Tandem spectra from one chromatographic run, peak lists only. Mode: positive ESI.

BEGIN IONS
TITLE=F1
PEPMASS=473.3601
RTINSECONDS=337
171.1221 19
175.1134 23
187.1470 50
197.1327 50
203.1423 33
203.1810 100
205.1573 35
215.1784 22
222.1647 29
247.1701 24
277.1441 19
319.2387 19
348.2500 22
365.2415 22
381.1931 18
391.3511 25
407.2913 34
409.2698 25
409.3495 33
410.2949 29
410.3495 21
425.3124 22
437.3047 27
437.3464 28
453.2967 66
456.3453 24
471.2985 31
471.3585 20
END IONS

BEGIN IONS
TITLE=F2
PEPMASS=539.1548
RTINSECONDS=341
177.1449 20
184.0743 30
203.1063 19
214.1595 43
215.1617 25
223.1575 19
229.1229 21
236.1432 22
294.1768 19
327.2503 19
336.1828 20
343.1518 17
349.1266 18
353.2140 19
371.3186 18
376.0426 18
377.2361 23
413.1971 19
416.2181 19
417.2158 44
476.2296 100
477.2239 32
496.2827 20
525.3218 20
536.2415 48
537.2426 26
537.2953 26
537.3470 20
END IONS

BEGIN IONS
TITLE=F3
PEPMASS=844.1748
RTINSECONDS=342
247.1375 3
281.0976 3
287.0498 3
289.1354 4
339.0791 4
355.0788 23
387.2039 3
415.1008 4
424.2008 3
437.1838 3
475.0935 3
501.1136 12
502.1120 4
539.1519 19
540.1545 4
561.1376 100
562.1442 21
632.8221 3
653.1904 3
683.1461 3
777.4037 3
778.9033 3
782.3278 3
803.1393 12
804.1447 4
807.9991 4
841.3386 3
842.3632 4
END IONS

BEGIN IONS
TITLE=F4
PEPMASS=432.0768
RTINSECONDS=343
187.0677 13
189.2059 13
203.1779 14
211.1118 13
224.0980 16
227.1392 12
235.1014 12
243.1795 12
256.1793 16
257.1548 16
259.1371 14
271.2071 17
279.1245 13
309.2173 16
325.0014 30
331.0035 17
343.0072 42
354.1786 15
361.0220 100
376.1906 13
378.2626 17
379.0335 44
381.0342 15
385.3138 13
407.0572 16
415.2841 13
417.3119 13
430.2568 12
END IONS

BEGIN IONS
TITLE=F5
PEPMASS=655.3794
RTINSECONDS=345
179.0621 15
203.1061 13
276.1881 17
279.2327 14
346.2067 12
365.1805 12
382.1613 12
409.2678 14
442.3018 16
463.2758 13
466.9619 14
469.2878 15
472.3145 21
493.1223 16
533.2392 20
536.7651 13
551.2171 14
570.2132 19
572.3412 12
581.2225 12
589.2795 15
595.3465 16
610.1115 12
631.2809 12
652.3591 12
653.2927 13
653.3587 24
655.3855 100
END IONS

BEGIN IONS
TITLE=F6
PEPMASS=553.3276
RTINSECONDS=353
176.0423 15
177.1619 40
189.1610 13
191.1895 12
193.1206 15
203.1805 100
205.1592 63
205.1877 15
213.1617 14
227.1412 23
241.1270 14
257.1230 13
257.2229 14
271.2515 17
272.0993 15
295.1543 16
315.1978 16
337.1329 13
350.1740 14
381.3654 26
409.3432 49
410.3438 29
421.7416 16
439.2943 14
443.3279 18
515.2874 13
527.3616 14
553.3247 24
END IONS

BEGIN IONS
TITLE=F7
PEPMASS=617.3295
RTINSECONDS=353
178.1248 21
182.1058 25
184.1174 16
195.1105 34
201.1660 20
223.1471 28
240.1765 100
241.1776 19
241.2059 17
255.2062 16
278.2841 23
301.1764 15
317.1837 17
318.2160 19
335.2233 15
339.0325 22
347.2165 14
365.1734 16
377.2148 15
410.3596 18
448.2522 15
461.2256 15
502.2526 15
551.2580 16
557.2407 16
582.2802 25
593.2849 18
615.3090 24
END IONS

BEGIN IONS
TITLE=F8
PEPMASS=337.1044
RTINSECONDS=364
171.1146 6
197.1238 10
207.0181 7
219.0758 7
226.1172 13
229.1603 16
236.1673 8
245.0957 9
245.1497 9
255.2101 10
287.1372 5
291.1240 12
295.1182 6
311.1841 7
334.2809 5
337.1064 100
END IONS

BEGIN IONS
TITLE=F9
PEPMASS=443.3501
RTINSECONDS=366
175.1110 12
187.1510 15
211.1462 21
227.1435 18
229.1569 13
231.2068 20
237.1672 16
241.1976 16
245.1573 16
249.1655 14
253.1967 15
257.1888 14
265.1912 18
269.1865 16
285.1839 100
286.1853 23
287.2052 27
288.2063 28
297.2209 15
301.2135 15
307.2475 12
309.2280 15
327.2324 14
341.2543 18
365.2892 15
407.3241 27
425.3384 45
443.3472 92
END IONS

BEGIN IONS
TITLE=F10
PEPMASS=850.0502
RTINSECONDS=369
177.1210 6
251.0922 10
252.0990 8
297.0746 7
299.1725 6
317.2110 10
329.1558 6
331.1680 7
337.0215 7
364.2002 7
377.2261 7
381.2610 7
383.2146 6
472.3594 7
493.3362 7
504.3728 7
505.3717 6
518.3318 8
549.7656 9
551.7091 8
571.7807 6
646.8295 7
681.2693 6
717.3791 8
733.3926 7
808.0013 100
809.0109 20
847.4901 8
END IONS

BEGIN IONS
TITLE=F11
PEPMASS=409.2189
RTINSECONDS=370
189.1790 20
203.1794 18
209.1556 15
215.1373 14
218.0965 11
227.0751 15
228.0568 25
236.0860 17
239.0771 14
248.1495 20
251.0901 100
252.0825 15
263.1921 21
265.1872 23
270.2231 17
271.1591 14
279.0874 14
282.8381 11
300.2092 18
331.2099 23
354.1202 16
373.2716 14
374.2432 13
375.1830 19
377.1838 17
389.2240 10
389.3166 11
391.1785 11
END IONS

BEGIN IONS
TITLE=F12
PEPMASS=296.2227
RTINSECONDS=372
182.1105 16
184.8643 10
191.0839 11
197.1296 16
198.1162 18
199.0072 14
210.1425 15
211.1471 38
219.1786 16
247.1489 19
248.9502 14
253.1945 100
256.2538 18
281.0491 14
283.0354 30
294.2169 11
END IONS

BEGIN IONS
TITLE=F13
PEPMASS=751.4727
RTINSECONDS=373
189.1284 10
261.2585 5
279.2657 7
291.2730 17
292.2748 5
315.1748 4
349.2354 5
407.3269 7
408.3093 15
409.3109 6
420.3184 6
424.3182 4
425.3396 100
426.3398 29
427.3454 4
437.3358 39
438.3460 12
444.3557 6
448.2378 4
451.9864 4
571.4116 7
589.4142 13
590.4165 8
594.2070 4
628.3051 5
689.3187 4
748.3456 5
749.4630 4
END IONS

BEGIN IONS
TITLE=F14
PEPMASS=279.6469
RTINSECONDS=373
181.0246 52
184.0710 100
189.0377 10
194.0186 16
199.0597 18
203.1435 14
210.9627 11
216.1118 14
219.0979 14
228.9775 21
229.1245 14
240.1026 57
241.1078 19
241.9262 6
244.0225 18
246.9875 16
250.1076 18
253.1636 28
254.9948 24
257.1517 10
258.0494 12
277.1665 20
END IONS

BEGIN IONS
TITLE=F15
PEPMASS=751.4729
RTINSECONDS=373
203.1395 7
211.1734 6
240.0970 7
301.1753 7
351.0889 7
355.2551 6
357.0811 6
408.3142 24
409.3154 6
420.3085 7
425.3376 100
426.3364 28
427.3416 8
437.3334 38
438.3390 10
441.3406 6
494.2671 6
497.2743 9
502.3172 6
543.5179 7
544.3962 7
589.4160 24
621.3141 7
630.0317 6
688.3577 10
749.3539 12
749.4191 6
749.4608 8
END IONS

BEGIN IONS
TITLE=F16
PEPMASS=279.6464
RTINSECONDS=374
176.0760 10
180.0717 8
181.0206 15
184.0743 56
185.0807 9
192.9486 10
198.0864 9
199.1483 10
201.1586 12
207.0559 30
210.9639 10
213.0910 10
215.0381 13
228.9789 32
237.1137 9
239.0911 14
240.0988 100
240.1517 14
241.2070 16
246.1061 8
259.1885 12
264.1293 14
END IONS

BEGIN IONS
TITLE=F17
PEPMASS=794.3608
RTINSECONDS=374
184.0745 3
195.1210 5
202.1633 4
216.1381 4
221.1567 5
223.1687 6
292.2033 5
332.2769 4
334.0267 4
337.2321 5
352.2379 3
384.2400 4
397.1883 3
405.2239 5
426.2647 4
481.3026 4
500.6869 4
533.7040 4
539.5068 4
542.3145 8
555.2617 4
674.3095 8
675.2992 5
693.4374 3
734.3314 56
735.3500 10
736.3326 8
794.3558 100
END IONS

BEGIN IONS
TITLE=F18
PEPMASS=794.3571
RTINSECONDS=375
213.1286 3
226.1631 4
235.1348 3
251.1457 4
292.2041 9
317.2250 4
319.2210 5
337.2126 3
338.2802 3
355.1850 4
357.1928 3
417.2026 4
426.1099 4
443.1355 3
497.1439 4
501.2872 4
532.1718 5
545.2246 4
550.9574 3
614.2828 6
669.6210 3
674.3104 15
675.3184 5
734.3334 35
735.3365 22
736.3136 4
737.3641 5
794.3581 100
END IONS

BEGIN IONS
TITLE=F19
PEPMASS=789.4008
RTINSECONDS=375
181.1030 16
184.0765 14
209.0825 13
211.1467 13
216.1470 14
226.2583 13
249.1685 14
250.1600 23
292.2068 65
352.2278 100
353.2346 22
394.2382 15
408.2288 17
412.2455 26
423.1816 13
429.2483 15
430.2827 17
444.2740 13
473.2794 13
496.2964 16
523.7066 14
529.3463 14
578.3889 15
597.2849 13
605.1812 13
734.3488 19
767.3808 13
786.3603 13
END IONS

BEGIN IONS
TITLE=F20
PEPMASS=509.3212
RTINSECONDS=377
184.0733 100
185.0765 8
191.0347 6
205.1544 6
232.1363 6
239.1496 5
249.1539 9
250.1455 6
263.1498 5
271.1268 6
325.2083 7
337.2742 7
373.2884 5
387.1031 9
400.3329 6
424.4778 5
427.1793 5
446.3279 6
453.3032 9
460.1878 6
480.9825 5
485.2101 5
490.3262 6
492.0854 5
500.9385 7
506.3037 6
507.3028 18
509.3183 41
END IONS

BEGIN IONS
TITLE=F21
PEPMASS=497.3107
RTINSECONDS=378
168.0923 15
185.1334 19
187.1463 20
195.0084 15
215.1701 14
219.0618 15
219.1841 13
229.1334 14
233.1552 15
262.2271 24
275.0930 15
299.0578 13
320.1956 14
326.1144 16
333.1942 15
335.2607 71
336.2679 18
337.2680 14
352.1930 14
379.2408 14
419.8275 14
421.2098 15
439.2325 13
457.2285 100
458.2267 13
473.1913 30
495.2628 15
495.3342 51
END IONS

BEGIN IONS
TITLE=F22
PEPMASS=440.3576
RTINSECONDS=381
175.1124 18
189.1642 57
191.1752 38
197.1322 18
198.1435 16
199.1458 16
201.1625 17
203.1442 18
203.1776 100
203.2038 17
205.1963 32
209.1449 26
213.1569 17
217.1597 24
218.1241 17
223.1455 15
231.2094 17
252.1885 14
265.1189 15
266.0760 15
269.1940 17
271.1641 22
278.9851 19
285.1875 25
286.1730 15
297.1375 17
331.1605 21
357.2221 15
END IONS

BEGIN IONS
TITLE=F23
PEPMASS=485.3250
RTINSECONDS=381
189.1664 26
191.1421 12
201.1647 25
203.0628 11
215.1708 18
217.1541 12
244.1424 15
249.1433 11
254.1946 13
256.2089 13
275.1532 22
279.1747 13
297.2502 13
303.1949 13
308.1809 11
311.2573 62
312.2611 23
355.2689 12
356.2784 16
393.2787 24
421.3034 51
425.3695 13
439.3184 29
441.3159 15
449.3099 23
467.3087 16
469.3237 21
485.3212 100
END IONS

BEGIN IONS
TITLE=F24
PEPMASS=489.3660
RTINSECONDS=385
176.2061 44
190.1566 75
191.1384 46
197.1360 92
199.1138 45
209.1338 81
215.1800 58
217.1526 69
219.1786 51
233.1512 49
241.1220 46
252.1613 49
252.1954 69
257.1969 47
279.2329 94
287.1953 70
293.1562 51
297.1408 46
331.2344 48
349.2561 100
369.2784 46
385.2742 67
387.2741 60
396.0682 49
437.3512 47
449.2622 46
451.3280 53
453.3345 88
END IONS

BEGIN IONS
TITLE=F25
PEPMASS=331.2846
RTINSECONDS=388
187.1477 6
190.1183 4
197.0583 4
225.0468 8
243.0646 12
257.0847 5
258.9480 3
264.2651 4
270.0526 5
271.0616 7
271.1081 5
277.2214 4
284.0695 4
286.0724 7
295.2760 5
299.0559 22
300.0496 3
304.1428 4
311.1876 7
313.0653 14
314.0780 100
315.0846 41
316.0945 4
317.1111 5
327.1476 3
329.1060 16
329.2092 4
329.2739 6
END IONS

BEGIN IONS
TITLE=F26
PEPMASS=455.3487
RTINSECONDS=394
173.1083 37
174.1362 32
177.1287 71
177.1694 46
189.1640 100
191.1810 38
195.1099 60
199.1568 32
203.1811 39
205.1505 28
207.1766 52
213.1731 38
220.1714 32
222.2083 49
235.0800 28
237.1694 31
259.2053 60
267.2191 41
269.2216 32
280.0864 40
317.2477 33
338.2901 37
345.1623 32
361.2091 29
363.0939 37
396.2980 41
407.3288 29
438.3454 37
END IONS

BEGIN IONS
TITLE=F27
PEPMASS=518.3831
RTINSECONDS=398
165.0908 23
181.1319 9
184.0740 100
189.1257 8
189.1598 9
190.1672 7
191.0352 8
201.1602 7
203.1756 11
215.1147 8
217.1914 20
222.1878 7
236.1618 10
241.1389 8
241.1939 7
251.0701 8
256.1917 8
259.2445 8
273.2593 17
276.1509 8
291.2661 23
393.3249 8
443.3638 14
470.3499 8
484.3137 8
497.3307 8
515.3358 17
516.3593 8
END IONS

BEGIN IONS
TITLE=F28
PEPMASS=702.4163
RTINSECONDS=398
195.1132 2
202.0954 2
217.1059 2
221.1203 1
270.1324 2
277.2211 2
319.1844 2
326.2227 1
327.1703 1
348.2303 2
349.2374 1
364.1178 2
364.2014 2
372.2498 2
463.1549 2
495.3530 2
539.3593 15
540.3587 10
541.3699 4
581.4014 1
606.2037 2
614.2908 2
664.3106 2
671.2645 2
699.2921 3
699.4996 1
700.4561 2
702.4177 100
END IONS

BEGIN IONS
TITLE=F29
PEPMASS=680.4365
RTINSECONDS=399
165.0900 13
186.1128 10
191.1805 13
200.1062 12
208.1738 12
209.1578 10
214.1393 17
218.1980 10
273.2539 13
274.2625 11
280.2675 13
284.2196 12
291.2672 65
311.9728 14
330.6625 13
339.2175 12
347.2002 10
349.4208 11
354.3080 21
366.1518 15
366.2957 100
367.3080 27
425.3351 19
443.3516 23
507.2950 15
650.4518 11
661.4560 12
677.4336 22
END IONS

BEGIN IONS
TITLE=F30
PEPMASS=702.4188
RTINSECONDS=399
175.1129 2
178.0516 3
203.1030 2
216.1743 2
279.2311 2
280.2672 2
309.1459 2
322.1428 2
325.1405 3
335.2302 2
348.2182 3
354.3021 2
361.2487 2
369.1068 2
376.2525 4
427.2456 2
441.7074 2
491.1817 2
516.1672 2
539.3541 15
540.3671 11
540.4368 2
541.3687 4
553.2394 2
612.2850 2
672.2363 2
700.3953 3
702.4185 100
END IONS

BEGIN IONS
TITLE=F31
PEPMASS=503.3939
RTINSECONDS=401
177.0901 30
187.1470 31
190.1348 32
191.1051 31
197.0445 35
197.1592 34
200.1586 32
203.1817 30
223.1015 40
229.1485 27
231.1352 43
237.1438 30
243.2081 36
256.1795 29
258.1494 31
261.1820 29
267.1458 30
279.2292 100
304.9983 30
353.2294 30
412.2552 29
420.3066 33
446.2924 28
449.3663 35
456.3028 29
500.3392 44
500.3733 37
501.3331 53
END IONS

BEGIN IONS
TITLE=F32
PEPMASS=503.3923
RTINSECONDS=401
175.1168 33
177.1643 32
201.0872 47
201.1645 53
217.0868 36
221.0140 38
236.2173 44
241.1518 42
243.1339 49
251.2519 35
261.2252 57
279.2303 83
280.2451 34
306.1667 43
315.1985 40
342.2526 43
406.9325 32
411.3309 32
437.3011 33
439.3199 37
443.3225 36
451.2782 35
467.3081 55
470.2546 37
485.3317 57
486.3561 42
500.3918 34
501.3210 100
END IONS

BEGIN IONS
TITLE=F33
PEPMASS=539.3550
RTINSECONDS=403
173.0588 5
203.1786 5
211.1460 5
226.1423 6
245.1353 7
247.1699 7
257.1941 8
287.2057 6
308.1921 6
313.2476 5
317.2187 7
375.2600 6
387.7481 8
419.2464 6
419.3197 5
429.2635 6
449.2585 6
451.3141 5
451.3586 7
495.3518 6
496.3490 14
497.3437 6
500.2041 7
505.3003 6
513.3416 7
537.2914 6
537.3294 11
539.3530 100
END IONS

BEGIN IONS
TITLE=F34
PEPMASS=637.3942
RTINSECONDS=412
177.1651 14
179.0693 100
180.0723 16
201.1667 18
205.1619 11
221.1599 11
241.1939 10
306.1394 11
365.1349 11
370.1683 10
403.2973 11
410.3158 11
429.3334 98
430.3398 38
435.3220 15
440.3109 11
457.3305 18
471.3278 12
520.3716 10
544.2194 10
563.2225 11
570.2112 13
579.2564 13
580.2322 21
581.2327 17
603.3989 12
609.3228 11
619.3500 11
END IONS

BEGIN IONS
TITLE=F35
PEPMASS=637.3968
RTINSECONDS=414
173.1432 18
179.0707 78
183.1251 15
184.0680 59
201.1602 17
205.1547 25
213.1652 22
219.1000 17
254.2009 18
263.2020 18
295.1974 25
313.2722 23
366.1372 17
372.6922 21
390.3178 16
429.3327 100
430.3412 38
458.3297 20
472.3694 15
507.2020 21
509.2791 16
515.1888 15
545.2343 17
579.2460 26
580.2308 18
609.3311 17
635.3654 23
635.4350 16
END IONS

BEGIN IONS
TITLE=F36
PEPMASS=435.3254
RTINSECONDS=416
171.1221 22
173.1413 20
197.1391 27
199.1468 24
201.1689 26
211.1498 24
213.1645 70
215.1769 53
219.1358 21
221.1343 30
223.1469 22
224.1621 27
225.1662 21
233.1960 21
249.1610 23
279.2129 31
280.2256 29
337.2664 23
351.2417 31
365.2473 26
366.2528 70
367.2253 22
367.2598 75
368.2634 21
379.2594 100
389.3187 34
393.2744 37
435.3286 89
END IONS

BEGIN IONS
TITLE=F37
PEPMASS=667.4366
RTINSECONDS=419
177.0530 13
186.1019 6
209.1159 5
217.1994 6
285.1891 5
371.1963 6
407.3318 6
425.3358 5
435.2822 6
435.3364 5
450.2106 6
489.1999 6
520.3244 6
573.3306 6
582.2251 6
582.2571 12
583.2430 7
593.2447 6
595.2189 12
633.3477 6
633.4066 7
637.2292 6
638.2288 6
653.2477 8
664.4296 6
665.4095 13
665.4521 9
667.4359 100
END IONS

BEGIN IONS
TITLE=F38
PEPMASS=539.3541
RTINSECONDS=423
181.0650 9
184.0742 37
185.0862 14
188.0806 13
224.1257 9
227.1400 9
231.2119 19
263.1860 13
263.2325 10
266.2050 11
300.9638 9
301.1779 11
307.2399 12
312.1480 9
317.1502 10
333.1123 12
347.2623 13
354.3131 9
360.0891 10
385.1011 13
433.2447 10
478.3392 9
479.2728 9
495.3484 11
532.3259 10
537.3107 25
537.3840 12
539.3537 100
END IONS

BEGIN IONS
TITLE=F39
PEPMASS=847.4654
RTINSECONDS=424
185.0819 3
213.1131 3
227.1353 3
228.1278 3
236.1547 3
297.0561 3
314.2805 3
316.0767 3
364.2220 3
380.2414 8
427.6890 3
461.3292 3
468.3492 3
507.2723 3
514.3934 3
549.2790 3
569.2267 3
591.2194 5
634.2933 3
635.4843 3
663.4205 3
773.4279 3
808.0065 35
809.0085 8
821.0213 3
843.3608 3
845.5090 14
847.4669 100
END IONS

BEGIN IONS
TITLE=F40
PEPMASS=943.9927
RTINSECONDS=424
315.1261 18
330.1115 18
349.0239 17
422.1788 19
423.3305 19
431.2530 16
445.3326 17
451.3359 23
453.2410 25
455.2494 18
457.3522 17
469.3303 100
470.3280 45
483.3298 17
495.3587 21
522.3179 16
525.2776 18
534.3341 21
583.2267 17
685.2228 18
727.3170 17
865.5468 20
895.4809 19
908.7681 19
941.5384 24
941.5886 25
941.6442 17
943.9931 45
END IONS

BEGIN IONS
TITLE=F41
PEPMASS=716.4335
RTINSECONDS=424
191.1830 8
203.1490 8
289.2192 9
293.1691 8
298.2772 11
303.1155 9
325.1988 7
326.1387 8
361.1887 9
363.2115 17
390.3109 8
419.1811 8
423.2467 8
432.6648 7
437.2114 10
449.2056 9
451.3699 7
513.3934 11
524.2313 7
539.3845 9
553.3725 32
554.3951 14
559.3325 9
635.4496 10
645.4022 8
713.4708 11
713.5013 12
716.4345 100
END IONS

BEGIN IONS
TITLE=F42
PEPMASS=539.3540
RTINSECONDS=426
185.0748 3
199.1106 3
219.1265 5
233.1189 4
237.1596 3
239.1042 4
254.1304 3
332.1459 4
336.1584 3
355.2899 3
357.2095 4
385.1561 3
390.2422 4
399.2574 3
417.2154 4
423.0374 4
424.4695 5
477.2939 3
497.1995 3
497.3653 5
503.3049 4
505.3247 3
509.3304 3
519.3577 3
521.3094 4
523.3372 8
537.3191 16
539.3548 100
END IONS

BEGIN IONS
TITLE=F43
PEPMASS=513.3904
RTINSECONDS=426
176.0801 4
189.1680 5
204.1810 4
215.0615 4
217.1227 4
229.1260 6
230.1976 5
243.1031 5
257.1316 7
257.2224 4
264.1401 4
296.3287 4
297.0426 5
328.1539 4
337.2133 4
345.1893 4
395.2789 4
425.2964 5
432.2533 6
471.1837 4
483.3051 7
486.8308 5
497.3138 6
510.3528 6
511.2621 6
511.3315 6
511.3758 7
513.3893 100
END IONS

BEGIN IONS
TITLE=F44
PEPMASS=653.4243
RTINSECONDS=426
191.1779 11
209.1208 6
296.0280 7
307.7079 9
314.2120 6
340.2193 8
351.2072 14
360.1998 8
373.2374 8
387.8125 7
391.0945 8
453.2998 6
457.7459 7
488.1721 6
533.3055 8
536.1111 7
542.3317 6
552.2714 7
557.3121 7
566.2513 6
584.7337 6
592.2505 8
595.2653 7
635.4221 7
637.2404 12
637.2782 9
651.4061 44
653.4264 100
END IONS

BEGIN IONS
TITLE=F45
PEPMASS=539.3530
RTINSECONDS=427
187.1495 19
197.0802 14
211.0941 10
217.1949 7
229.1949 11
239.1513 13
243.1130 13
259.0847 9
267.2562 11
271.2189 10
293.1476 9
304.1682 11
320.1523 9
325.1738 10
337.2027 11
343.1433 9
353.1898 9
372.2540 8
379.2005 8
386.1482 16
399.0021 12
400.1600 14
519.3331 8
520.3073 8
523.3423 17
537.2778 8
537.3312 26
539.3544 100
END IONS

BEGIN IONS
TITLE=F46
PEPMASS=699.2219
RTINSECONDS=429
175.1482 22
177.0988 25
196.1078 20
198.8920 16
253.1563 26
279.1539 16
285.1753 16
287.1245 21
291.0636 22
292.0725 27
309.0774 100
317.1418 18
326.2796 16
355.6656 18
443.3162 19
498.3000 18
523.2344 16
549.3765 17
561.2686 17
577.8093 25
603.4807 20
604.5398 17
609.4415 17
660.2800 18
681.2905 31
681.4382 19
695.4203 22
696.4616 21
END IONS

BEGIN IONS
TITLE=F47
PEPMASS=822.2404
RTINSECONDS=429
215.0362 3
264.0760 3
291.0648 15
292.0688 6
308.0670 4
309.0756 51
310.0766 50
311.0813 15
317.2553 2
321.0733 2
322.0819 3
335.2614 3
377.2643 2
399.1229 4
400.1264 10
401.1349 7
402.1307 2
428.1100 2
585.1564 3
586.1449 4
587.1577 2
657.3693 2
703.1932 100
704.1993 42
705.2107 15
706.2103 3
820.5300 4
822.2393 73
END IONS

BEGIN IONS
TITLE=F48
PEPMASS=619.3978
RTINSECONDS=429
201.1624 73
203.1777 67
205.1534 71
212.1672 46
227.1061 51
230.2026 51
243.2126 49
247.1784 62
255.2124 90
259.2094 88
272.0457 46
279.2379 46
281.2058 47
319.2145 47
322.1547 54
341.2440 55
351.2954 69
380.2438 45
381.1613 54
391.3416 58
409.3421 50
425.3428 76
437.3441 100
484.3563 51
558.0168 67
561.2907 84
602.4385 47
619.4030 94
END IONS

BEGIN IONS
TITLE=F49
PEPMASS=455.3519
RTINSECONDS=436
185.1336 10
189.1660 38
191.1821 8
200.1464 8
201.1640 20
202.1642 11
203.1815 57
205.1570 11
207.1764 10
211.1460 12
215.1790 15
217.1564 17
220.1397 10
221.1908 15
227.1799 9
243.2132 17
247.1696 15
249.1859 10
259.1683 9
267.1663 8
297.2178 10
301.2127 11
380.1750 8
396.1177 10
422.2744 8
435.3270 8
437.3511 10
455.3472 100
END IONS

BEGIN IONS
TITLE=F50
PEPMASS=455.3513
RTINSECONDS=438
189.1650 57
190.1652 17
191.1801 21
199.1496 14
201.1636 100
202.1658 20
203.1787 73
207.1730 14
215.1805 26
221.1952 13
227.1771 15
229.1954 27
233.1546 17
247.1672 16
255.2109 28
257.2247 15
287.1995 13
295.2502 12
307.2432 19
341.2439 16
367.2612 12
391.3344 16
409.3499 22
435.3274 20
437.3432 48
438.3414 14
453.3397 17
455.3544 55
END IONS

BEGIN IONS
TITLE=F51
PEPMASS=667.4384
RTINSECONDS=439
171.1084 3
184.0785 4
201.0962 3
252.1776 3
267.1936 3
289.1495 4
294.3024 3
317.1881 3
319.1872 3
327.0456 3
361.2957 3
369.1829 3
369.2547 3
375.1963 3
481.1827 3
493.3335 3
527.2571 3
546.2990 3
565.2386 4
575.1832 3
597.1953 3
620.2557 3
633.2252 3
653.4951 3
664.4059 3
665.3290 3
665.4175 19
667.4394 100
END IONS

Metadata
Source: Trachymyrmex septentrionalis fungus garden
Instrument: maXis
Sample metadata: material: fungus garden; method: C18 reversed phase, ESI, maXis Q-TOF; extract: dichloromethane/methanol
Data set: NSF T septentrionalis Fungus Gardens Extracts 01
